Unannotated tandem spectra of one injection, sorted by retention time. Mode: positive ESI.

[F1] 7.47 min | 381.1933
136.9309 51
142.9993 54
144.0192 65
144.0454 50
161.1246 50
175.0784 53
176.0404 50
191.0166 50
193.0121 52
197.0119 50
211.1231 60
212.1286 48
214.9231 56
231.0516 46
231.1211 47
245.0285 77
255.1185 100
257.1526 49
263.1067 56
272.1086 50
273.1278 56
274.8959 61
286.1455 50
294.8581 52
295.1005 56
295.1834 98
304.8877 47
318.8495 49
327.1571 54
339.2214 53
342.6885 61
343.1576 70
354.3403 67
359.8731 55
361.2366 51
374.0351 54

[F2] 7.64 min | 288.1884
51.0047 3
103.0506 3
118.9046 3
126.0737 3
133.0458 3
141.9049 3
146.0575 8
147.0626 8
150.9221 3
159.0626 6
162.0443 3
174.0478 8
175.0582 66
176.0626 17
177.0645 5
186.0486 27
187.0553 3
188.0636 15
189.0719 7
194.9013 3
199.0861 3
199.8108 3
200.0673 6
201.0659 4
202.0746 3
203.0884 3
216.9281 3
270.1937 3
272.1556 7
273.9107 3
280.7007 3
283.7080 3
286.1721 17
288.1876 100

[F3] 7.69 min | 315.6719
107.0832 78
120.0259 56
129.0514 65
142.9993 97
146.0542 62
147.0546 41
157.1027 44
158.0440 48
173.0054 88
176.0640 50
185.0064 63
186.0869 41
199.9599 39
210.0954 49
213.1044 42
214.9114 41
219.0647 79
227.0538 39
227.0859 83
231.0865 44
235.0794 41
237.1110 40
241.0758 41
245.0954 63
249.0991 49
252.8837 40
255.1165 100
256.1204 44
263.1067 41
263.9947 43
265.1302 42
269.0938 39
273.1320 59
297.1283 64
300.9067 50
305.1126 40

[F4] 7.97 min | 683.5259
164.1660 3
168.0059 2
215.1331 2
253.2729 3
257.0634 3
261.0973 2
267.3209 3
290.9025 2
306.7556 2
310.2772 2
315.8482 2
319.2403 2
322.8719 3
323.8770 3
331.8943 3
339.4083 2
350.2517 11
350.7513 3
353.2583 100
354.2610 19
354.8422 2
355.2631 5
369.2420 3
374.2621 3
384.2011 2
389.2038 2
412.1789 2
421.3557 2
437.1259 2
450.2181 2
469.1518 2
488.9767 3
521.8298 2
541.7311 2
592.7239 3
652.4515 2

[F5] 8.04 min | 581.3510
169.0383 7
188.0603 5
221.0370 4
239.1552 29
251.1533 4
269.0005 5
284.1559 4
288.2059 5
290.8889 5
306.0209 5
321.2122 4
341.1180 5
343.8124 5
349.1550 4
370.2211 4
385.2108 51
386.2103 7
402.1811 4
430.0807 4
435.2946 38
436.2989 11
436.8265 6
437.2423 5
437.3061 9
452.8090 4
495.5567 4
502.8405 4
543.1302 4
550.7917 4
561.7456 4
563.3486 16
564.3387 5
570.5531 4
579.2903 6
579.3908 5
581.3522 100

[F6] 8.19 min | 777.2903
153.0657 13
178.1022 15
294.1241 15
363.0118 13
372.0067 12
400.4199 14
402.1642 13
404.9976 34
408.3354 17
412.0739 12
421.0296 100
422.0303 34
423.0338 40
424.0261 15
425.0342 23
439.0414 49
440.0421 17
442.0426 13
457.0529 13
460.8694 12
462.7887 14
463.0806 33
464.0813 26
465.0664 24
517.0834 12
525.2933 13
528.6493 12
576.1493 13
579.4291 16
589.3157 13
609.7890 13
617.7670 14
630.6677 12
688.7303 17
723.6399 14
723.8271 14

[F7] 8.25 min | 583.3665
125.0262 8
163.1456 6
185.0410 7
211.1290 8
212.0810 6
213.9415 7
233.8628 7
239.1535 37
240.1591 6
244.1730 7
276.1273 6
280.0446 9
280.1411 6
288.1982 6
300.8798 12
307.0343 7
313.2035 16
333.3090 6
356.6955 7
357.8610 9
370.1446 7
385.2100 37
386.2157 7
389.8555 7
401.2562 7
404.0061 7
406.8135 7
429.8538 7
437.3138 37
437.3962 6
438.3127 10
513.0117 6
538.1077 6
556.6000 7
580.8760 7
583.3665 100

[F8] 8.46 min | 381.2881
48.9977 12
77.0261 10
112.0274 10
136.9308 11
161.0513 9
176.8595 11
186.2198 9
195.0596 12
209.1134 11
213.2177 10
219.0867 10
233.1060 10
247.0377 10
273.8646 10
295.1862 87
296.1912 39
297.1945 9
299.1943 14
301.2171 10
309.8884 10
313.1978 88
314.2007 43
317.1859 10
318.1963 10
322.7219 9
330.8840 10
331.1563 10
331.2062 100
332.2109 20
333.2261 20
336.2422 10
341.2227 11
342.2247 12
343.2189 9
350.2132 10
360.2412 23

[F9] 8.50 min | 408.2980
93.0658 8
108.0403 13
109.0391 8
123.0568 8
136.0685 7
149.0100 9
150.0836 19
164.0972 10
167.0970 8
178.1135 16
181.0716 8
191.0606 7
193.0978 11
203.1196 8
222.1355 7
231.0455 7
242.2034 8
246.9596 9
248.1488 11
250.1707 50
262.2331 7
266.1741 8
275.3412 8
287.9653 8
295.8800 7
321.1996 94
322.2027 48
339.1371 8
339.2112 100
340.2202 10
343.2020 16
351.1732 7
357.2215 15
358.2299 11
365.1979 7
406.2520 8

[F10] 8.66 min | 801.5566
137.8775 4
167.0687 5
213.1131 4
244.1357 4
323.2205 6
328.9439 5
341.2300 9
359.2348 12
360.2366 4
381.2882 10
397.2567 13
398.2508 10
415.2647 18
416.2678 12
433.2733 6
443.2566 100
444.2572 40
444.5149 5
445.2641 13
457.2683 6
461.2683 12
462.2650 6
464.8663 4
466.7158 4
489.2922 10
553.4136 5
576.4060 7
663.5001 8
681.5167 13
682.5198 10
683.5255 5
684.5139 5
755.5491 5
756.5503 9
763.4740 5
799.2779 19

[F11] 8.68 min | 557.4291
124.0362 4
133.0692 6
200.0105 4
201.8601 4
254.1568 4
288.9183 4
310.2807 4
313.2624 6
319.1798 4
323.6837 4
341.2972 14
350.8779 4
376.2310 5
376.7520 6
378.2786 100
378.4188 5
378.7805 47
379.2884 9
379.7815 5
380.2580 5
387.2799 4
387.7795 5
397.7774 6
398.8373 5
418.8729 5
420.1766 6
449.3112 5
466.8583 4
476.8388 4
486.7010 4
503.7463 5
525.3571 5
554.3170 4
554.8651 4
555.3347 5
555.8407 5

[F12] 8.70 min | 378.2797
109.0954 28
112.0243 42
121.0308 32
123.1098 27
130.9945 29
137.1311 26
149.0075 31
151.1445 35
199.1254 37
208.1423 27
210.0550 29
217.1390 32
223.0422 74
245.1537 100
247.2441 36
252.8299 36
267.2627 33
272.2935 31
274.8794 27
293.1595 31
295.1906 67
308.8983 32
313.2011 32
318.8672 28
324.2205 34
331.2050 47
334.0502 27
334.8577 27
337.1693 26
341.2252 68
341.2956 68
342.2394 39
350.2783 27
359.2282 41
376.3236 28
378.2807 94

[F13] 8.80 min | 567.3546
158.9605 22
175.0626 11
178.0173 10
184.9598 10
206.0556 12
211.0536 10
212.9274 10
216.2080 12
226.9473 17
231.2754 13
244.1606 11
271.1590 13
277.1692 100
278.1707 17
279.1861 32
280.1877 11
295.1859 10
308.3706 10
310.6697 10
313.1678 10
316.2231 11
319.7415 10
325.1383 13
327.1503 58
328.1652 24
329.1673 30
329.2182 12
331.1686 15
347.1657 13
349.8690 17
385.2428 11
412.8252 10
422.8145 10
470.2467 10
475.2027 10
567.3539 10

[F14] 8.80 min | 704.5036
95.0856 11
146.9798 14
158.9610 11
163.1355 10
182.0096 13
210.1098 12
216.0530 13
222.1503 10
226.9450 23
240.2342 12
265.2436 19
266.1676 13
279.0270 16
288.9104 12
294.2713 10
306.9472 10
324.1133 11
331.2061 13
363.9143 10
365.1409 12
401.2522 10
402.1970 11
422.9454 10
450.6783 12
462.2924 12
547.4590 10
560.4640 10
561.6324 10
563.4863 100
564.4938 26
570.7811 11
573.7074 12
577.7163 14
604.6964 10
637.0927 11
653.1630 12

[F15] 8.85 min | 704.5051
113.1269 8
121.0965 7
135.1168 7
155.1022 7
229.1507 7
239.2408 10
264.8874 6
264.9489 7
268.2568 7
279.1865 8
294.2708 7
305.1934 7
313.2589 7
326.2598 7
364.2331 8
381.2904 7
385.2311 11
386.2272 11
408.2671 6
418.3357 6
424.7882 9
436.2779 7
490.8037 7
506.2315 8
522.7980 7
524.3045 7
542.7362 7
550.2689 9
563.4884 100
564.4919 21
565.5008 7
566.5123 7
572.3218 7
589.5273 9
635.3668 7
639.2030 7

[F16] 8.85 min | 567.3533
72.9359 8
114.1149 8
120.0460 10
125.0306 8
158.9567 12
173.0735 7
207.1592 8
210.2107 8
214.9202 7
226.9451 12
232.2625 9
233.1759 7
258.9579 7
260.1564 8
265.2469 7
277.1703 97
278.1750 44
279.1881 26
280.1832 7
295.1722 7
300.7307 7
313.1708 10
314.1975 9
322.8719 9
327.1498 100
328.1541 9
329.1654 24
329.2542 9
340.8683 7
342.8578 7
368.8790 8
377.1575 7
390.8418 7
422.3116 7
506.8134 8
546.9937 7

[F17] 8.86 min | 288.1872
70.0118 5
101.9390 5
114.9493 5
130.0608 9
132.8994 6
143.0707 5
145.0833 6
145.1409 6
146.0560 11
147.0598 6
174.0483 9
175.0583 57
176.0298 5
176.0628 25
177.0581 5
186.0483 29
186.7957 6
187.0548 11
188.0658 16
189.0733 13
200.0671 5
201.0757 5
202.0800 4
207.0676 6
210.0867 4
212.0981 6
221.1672 6
222.2007 8
237.0982 5
239.9335 6
242.1446 4
244.1107 4
273.3185 6
279.9115 5
286.1722 17
288.1883 100

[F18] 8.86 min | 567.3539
123.8568 7
140.9540 5
158.9634 5
169.9632 5
176.7854 6
182.9500 5
191.1349 5
207.2451 6
226.9443 7
227.7558 6
243.7816 5
267.9521 7
277.1176 6
277.1707 100
278.1722 27
279.1862 13
280.1848 23
287.2434 7
287.9922 6
288.1914 5
304.1796 6
313.1758 7
314.2101 11
321.1908 6
327.0635 6
327.1523 73
328.1526 18
329.1622 5
363.0307 6
371.2283 5
385.2194 6
390.8418 6
421.2169 6
448.8391 5
466.1151 9
551.7584 7

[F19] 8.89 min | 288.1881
62.8962 5
73.0770 5
92.0439 6
100.0282 5
105.0500 6
124.0429 6
133.9333 6
134.0576 5
144.1744 6
145.0905 4
146.0529 11
147.0616 4
150.9465 4
160.0709 5
161.0185 5
173.0787 4
174.0485 10
175.0574 86
176.0643 9
186.0497 23
186.0868 9
187.0549 9
188.0650 22
189.0707 5
193.9334 6
200.0695 4
201.0667 9
202.0874 8
203.0861 6
214.0894 7
222.8973 8
276.1571 5
285.0093 5
286.1721 14
288.1879 100

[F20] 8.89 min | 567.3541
71.8832 5
90.9708 4
158.9571 7
173.8699 4
198.1610 5
226.9443 8
230.0127 5
240.0568 4
257.8932 5
264.1595 5
272.8682 4
277.1701 100
278.1717 6
279.1883 6
288.1885 4
304.2524 4
313.1742 4
314.2036 8
319.1870 5
326.1397 5
327.1515 47
328.1588 9
329.1628 11
361.1345 4
384.4234 6
390.8316 5
391.8373 4
406.1959 5
418.2381 5
445.7094 4
460.8182 5
476.7953 4
504.7915 4
510.3212 5
560.7984 4
567.3533 7

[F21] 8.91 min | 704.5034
113.1269 6
217.0966 5
225.2114 6
226.9422 9
230.2179 7
232.9633 7
239.2272 8
242.9004 8
269.2528 5
279.0004 7
283.2625 6
299.2390 6
313.2798 6
317.1398 6
325.0773 8
340.2076 7
362.9178 6
393.2284 6
400.1015 8
402.8355 6
417.1324 6
436.2654 6
439.2910 6
453.1646 6
476.8040 6
480.1891 7
516.4775 7
521.0486 7
526.3469 6
536.4156 6
546.4449 7
548.7955 10
557.7596 6
563.4872 100
564.4897 40
565.4873 16

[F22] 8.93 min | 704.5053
97.0958 7
103.9085 6
121.1009 6
190.8188 6
216.0501 6
225.2162 6
226.9432 9
238.0424 6
282.2687 9
294.9365 7
302.1190 6
329.0630 6
341.2295 10
346.1510 6
362.9095 6
375.2247 8
385.2428 6
395.3256 6
406.2320 6
408.4439 6
417.5021 6
420.6782 8
473.0879 6
498.8076 7
502.1984 6
504.1214 6
538.8369 6
549.9517 8
559.4473 6
560.5205 6
563.4892 100
563.5588 8
564.4962 66
565.4974 14
617.3419 6
701.4046 6

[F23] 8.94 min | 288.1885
47.9549 4
67.8813 4
79.8854 4
103.0687 4
130.0609 4
144.0454 4
145.1169 4
146.0561 7
147.0632 8
149.9560 4
156.9008 4
161.0395 6
173.1546 4
174.0505 4
175.0580 45
175.0863 4
176.0594 8
177.0658 5
186.0491 16
186.0883 5
188.0643 13
188.9632 5
189.0707 7
190.0749 4
200.0639 8
200.1005 4
200.9201 4
202.0801 10
219.0837 4
224.8802 5
243.0492 4
243.1143 4
253.1652 5
276.1571 4
286.1714 9
288.1883 100

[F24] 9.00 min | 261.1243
68.9953 5
69.0614 4
81.9394 4
82.0330 7
98.9548 6
104.0454 5
105.0531 5
112.9894 6
120.0655 5
130.0598 14
133.0485 5
146.0561 15
147.0612 6
148.0685 10
153.9327 6
159.0627 6
172.0701 5
175.0575 100
176.0618 27
187.9610 6
188.0656 17
189.0665 6
190.0721 5
202.0775 5
204.0931 6
208.0792 7
216.0910 4
230.1062 4
248.1175 5
258.2095 5
261.1230 5

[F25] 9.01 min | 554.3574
188.0959 13
207.0046 11
210.0694 9
210.1098 9
232.1201 12
258.1616 10
269.0407 10
278.1737 12
288.9144 10
297.2708 13
302.1052 9
358.1696 9
362.6556 12
367.1772 15
384.3844 9
395.1754 10
411.9810 13
420.8700 9
426.8610 10
440.1252 10
444.8799 10
449.1468 12
457.3023 9
459.1076 10
495.2999 9
516.2108 11
538.2553 8
539.5112 10
551.3409 25
551.3719 23
552.3005 9
552.3476 19
552.3831 21
552.5389 9
552.5856 9
554.3625 100

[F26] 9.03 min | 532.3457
128.0827 6
137.0985 7
137.1288 6
153.1243 8
177.1055 8
283.1789 7
285.7856 8
306.0870 7
316.9946 6
325.1706 8
327.2398 8
350.7065 7
390.1776 8
396.2127 6
406.3523 6
428.8178 9
434.8872 9
437.8414 7
452.7158 8
461.1812 6
465.1923 7
469.1044 7
472.1940 6
474.0891 8
478.2079 8
488.8008 10
489.3463 6
490.1518 7
498.2702 7
499.2430 8
511.4001 6
529.2715 9
529.3463 9
529.3836 8
530.5993 9
532.3452 100

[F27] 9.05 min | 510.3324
133.0829 11
144.0741 7
173.0761 5
189.0999 6
231.2844 6
238.8963 5
239.2285 6
244.1575 6
304.2524 7
308.9053 5
323.2294 7
327.1930 5
336.7567 6
336.7896 5
348.1955 8
359.2348 10
368.6956 6
368.7797 7
378.2244 8
454.3891 5
462.7887 5
463.2937 6
471.0560 5
471.1375 5
472.1984 5
481.2401 5
486.1527 6
490.2663 6
493.1906 6
507.3126 5
507.4315 5
508.3124 10
508.4581 5
510.3304 100

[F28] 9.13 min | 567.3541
109.0994 11
127.1479 9
158.9589 15
179.0637 10
189.0643 8
209.1220 8
226.9437 22
231.0697 11
236.7920 9
237.7602 13
244.1675 8
263.7039 11
270.1871 10
277.1694 100
278.1712 14
279.1841 11
280.2010 9
285.2705 9
285.7990 9
286.1772 9
288.1814 18
289.0464 8
294.9331 8
313.1698 9
327.1512 32
329.1640 9
341.2356 9
345.2116 9
359.1829 9
393.2087 9
411.8639 9
438.3077 9
501.1292 9
563.5337 8
564.3477 25
565.3294 11

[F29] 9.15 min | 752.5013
51.9580 8
120.9631 10
145.9930 8
146.8737 8
164.0043 100
182.0123 8
226.9430 7
280.2244 7
315.1593 7
385.2233 7
405.2063 8
427.2138 10
441.2317 7
460.2633 8
468.3293 8
563.4891 7
574.7607 9
575.5001 7
586.2768 8
589.5090 10
590.5065 13
598.4908 10
611.4878 36
612.4854 14
632.3571 8
636.0589 7
646.4954 7
665.1379 8
671.0194 8
709.4539 23
710.4649 24
711.4722 9
738.0344 7
749.4236 10
749.4834 10
752.5018 46

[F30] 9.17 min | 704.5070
137.1288 3
158.9606 3
167.1022 3
170.1551 3
225.2144 3
226.2244 3
226.9447 10
242.9469 3
252.2293 3
313.2675 3
325.2653 3
329.2400 4
362.9150 5
394.0493 4
401.3478 3
418.2625 3
424.1694 3
476.4740 3
476.7867 3
477.2167 4
517.3729 3
535.6834 3
547.3613 3
560.6854 3
561.4580 3
562.7389 3
563.4886 100
564.4949 31
564.8972 3
565.3436 3
565.4937 8
581.5569 3
609.7153 3
634.4045 3
638.4902 3
702.8859 3

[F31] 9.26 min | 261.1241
83.0595 7
83.9118 5
90.9973 7
104.0444 6
105.0286 6
110.1302 5
119.0694 5
119.8695 5
146.0553 11
147.0640 17
148.0597 6
154.9313 7
157.1551 6
159.0584 5
169.0051 6
173.1101 7
173.8227 7
174.8574 6
174.9469 6
175.0567 100
175.1021 5
175.8583 7
176.0061 8
177.0616 6
181.0930 5
188.0633 19
189.0718 18
190.0819 7
200.0724 8
208.1108 5
230.0996 6
239.9890 8
245.1046 7
246.1194 6
248.1185 7
255.7925 5

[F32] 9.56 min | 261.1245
96.0618 5
104.0456 5
105.0878 5
118.0623 5
129.0515 5
130.0598 5
133.0517 6
144.0788 7
146.0556 5
147.0612 13
158.0565 5
162.0499 12
175.0568 100
176.0618 18
177.0685 6
179.0751 4
183.0280 5
187.0513 5
188.0656 15
188.8237 6
189.0689 9
190.0749 4
202.0834 6
204.0959 4
230.8762 4
245.1132 5
246.0979 6
246.1257 5
247.1416 7
248.1206 4
259.1244 5
261.1237 9

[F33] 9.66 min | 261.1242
47.0392 6
87.9458 6
94.0643 5
104.0464 8
120.9521 8
133.0462 6
134.0645 7
139.9828 5
143.8808 7
144.1457 5
146.0593 6
147.0632 19
150.8610 4
158.0540 6
159.7967 6
160.0634 6
161.0431 5
162.0497 6
163.0542 5
170.0929 5
174.9811 6
175.0571 100
176.0608 21
188.0675 10
189.0647 6
200.0977 5
202.0800 5
203.0827 5
218.0956 6
245.1095 6
246.1288 5
247.1253 5
249.1430 5
261.1272 6

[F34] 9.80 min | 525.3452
70.8900 11
122.0945 13
147.8226 11
206.8759 10
222.8921 12
226.9430 14
227.1948 12
235.1605 35
239.2100 11
252.8661 22
263.1887 13
266.3332 13
270.1729 15
270.1962 13
271.1819 11
273.1606 12
285.1416 100
286.1472 32
287.1376 22
297.1559 13
312.1580 14
312.9949 10
313.1040 12
313.1731 100
314.1702 36
315.1647 11
320.8557 23
322.8577 19
327.1930 16
344.8348 10
379.2773 13
399.4254 14
436.7766 10
495.3353 11
523.3334 13
525.3403 33

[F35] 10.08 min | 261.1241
80.9682 10
93.0562 10
95.0216 10
98.0586 8
116.0459 9
119.8826 12
127.0672 8
130.0599 7
146.0550 16
146.8111 8
147.0611 29
148.0630 8
149.9072 11
156.0424 8
158.0527 8
161.0438 10
166.0701 7
172.8040 10
174.0509 7
175.0574 100
176.0605 18
188.0661 15
189.0671 11
190.0804 9
208.1021 8
214.1597 10
234.9347 8
242.1476 9
244.9133 9
245.1143 9
245.1655 11
261.1216 32

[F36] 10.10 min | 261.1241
69.9486 8
76.9493 7
86.0645 6
86.9562 7
104.9104 6
133.0485 7
136.0988 4
146.0577 8
147.0615 6
148.0718 6
162.0499 7
168.0729 7
175.0581 100
175.8636 7
176.0604 11
177.0685 8
186.0814 6
187.0609 8
188.0657 29
189.0709 11
190.0678 6
196.1195 7
202.0777 5
219.0896 5
219.1190 7
223.9952 5
244.1077 7
245.1023 8
246.1069 8
247.1225 5
248.1252 15
255.7447 8
258.1149 6
259.1308 11
261.1222 22

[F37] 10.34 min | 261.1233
90.9689 13
128.8492 9
130.0606 28
146.0581 11
147.0642 9
159.0383 9
159.0659 10
161.1725 14
163.1253 11
173.9748 6
174.0509 13
175.0582 100
176.0650 35
177.0632 13
186.0814 11
188.0707 15
190.0773 10
219.7968 17
220.1419 9
232.1564 8
245.1094 15
247.1315 8
261.1270 26

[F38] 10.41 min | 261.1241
93.0542 10
93.8638 10
104.0460 9
105.0531 7
116.0481 9
130.0645 6
147.0598 8
148.0645 7
148.8133 7
157.0504 8
158.0565 5
175.0567 100
176.0588 19
176.1723 5
177.0579 7
177.1161 5
188.0662 37
189.0746 7
190.0776 7
214.1132 7
223.1268 8
226.8202 10
245.1079 5
246.0964 8
247.1065 8
248.1251 15
248.1832 6
249.1305 8
259.1330 6
261.1240 21

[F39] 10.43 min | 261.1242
67.0514 6
102.0656 6
115.0560 4
123.1208 7
132.0775 5
133.0485 6
144.0239 4
144.0788 5
146.0577 4
147.0652 12
148.0645 6
148.8595 6
155.0824 6
158.0565 5
159.0659 5
161.0387 6
175.0579 100
176.0618 10
177.0579 4
188.0676 10
189.0693 5
190.1571 6
199.9711 8
200.0639 5
202.0805 5
207.1105 5
234.0970 5
245.1143 6
246.1136 5
248.1264 13
249.8153 4
258.2383 6
259.1500 5
259.2044 7
261.1249 10

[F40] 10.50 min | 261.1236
87.0230 10
118.0645 8
133.0508 7
143.9237 7
146.0553 8
147.0627 9
163.0516 4
164.8497 10
167.1150 9
170.9838 9
174.0430 5
175.0584 100
176.0272 6
176.0621 36
177.0626 7
186.9017 9
188.0604 21
189.0729 7
195.9663 8
215.1214 9
219.0896 5
219.9236 7
233.1060 7
234.1183 9
235.1146 7
237.0032 7
246.1101 7
247.1284 8
248.1223 25
261.1240 20

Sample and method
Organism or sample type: Pseudomonas aeruginosa
MS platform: maXis
Extract: crude extract
Method: maXis
Strain: clinical isolate
Dataset: Pseudomonas aeruginosa clinic isolates crude extraction Dataset
Accession: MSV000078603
